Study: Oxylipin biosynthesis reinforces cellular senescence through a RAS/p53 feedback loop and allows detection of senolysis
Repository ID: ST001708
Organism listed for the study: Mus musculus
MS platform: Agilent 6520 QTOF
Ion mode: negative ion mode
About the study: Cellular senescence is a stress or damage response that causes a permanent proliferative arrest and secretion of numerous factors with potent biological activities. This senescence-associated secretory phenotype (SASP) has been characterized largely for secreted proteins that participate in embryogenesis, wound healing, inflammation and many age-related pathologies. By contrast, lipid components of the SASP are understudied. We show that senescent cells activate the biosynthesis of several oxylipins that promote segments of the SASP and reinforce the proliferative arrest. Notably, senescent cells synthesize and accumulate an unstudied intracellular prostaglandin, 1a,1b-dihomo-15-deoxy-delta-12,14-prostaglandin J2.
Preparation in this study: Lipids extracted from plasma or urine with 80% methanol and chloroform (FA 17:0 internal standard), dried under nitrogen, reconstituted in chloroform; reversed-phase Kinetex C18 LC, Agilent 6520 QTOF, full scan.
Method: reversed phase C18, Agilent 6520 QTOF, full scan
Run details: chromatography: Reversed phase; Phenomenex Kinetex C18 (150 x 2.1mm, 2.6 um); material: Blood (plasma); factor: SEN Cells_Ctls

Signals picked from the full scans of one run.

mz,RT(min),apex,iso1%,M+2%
229.176,28.19,2.1e3,-,-
847.637,28.19,2.0e3,-,-
865.602,28.19,1.3e3,-,-
781.584,28.19,1.1e3,-,-
439.324,28.19,1.1e3,-,-
739.353,28.19,1.1e3,-,-
453.317,28.19,1.0e3,-,-
724.540,28.19,9.9e2,-,-
905.663,28.19,9.8e2,-,-
159.073,28.21,1.6e3,-,-
694.482,28.21,1.0e3,-,-
493.405,28.21,9.6e2,-,-
84.012,28.23,1.4e3,-,-
689.557,28.23,1.2e3,-,-
713.602,28.23,1.1e3,-,-
673.519,28.23,7.9e2,-,-
737.542,28.24,1.6e3,-,-
805.455,28.24,1.2e3,-,-
764.558,28.24,1.2e3,-,-
514.892,28.24,1.1e3,-,-
765.589,28.24,1.0e3,-,-
894.636,28.24,9.5e2,-,-
397.323,28.24,8.7e2,-,-
715.585,28.26,1.6e3,-,-
737.552,28.26,1.3e3,-,-
184.178,28.26,1.2e3,-,-
224.031,28.26,1.1e3,-,-
579.485,28.26,1.1e3,-,-
321.182,28.26,8.1e2,-,-
913.585,28.28,2.3e3,71,-
776.437,28.28,1.4e3,-,-
521.439,28.28,9.9e2,-,-
674.517,28.28,8.0e2,-,-
637.271,28.29,2.0e3,-,-
826.588,28.29,1.9e3,-,-
859.605,28.29,1.6e3,-,-
833.548,28.29,1.5e3,-,-
694.489,28.29,1.3e3,-,-
870.602,28.29,1.2e3,-,-
951.587,28.29,9.4e2,-,-
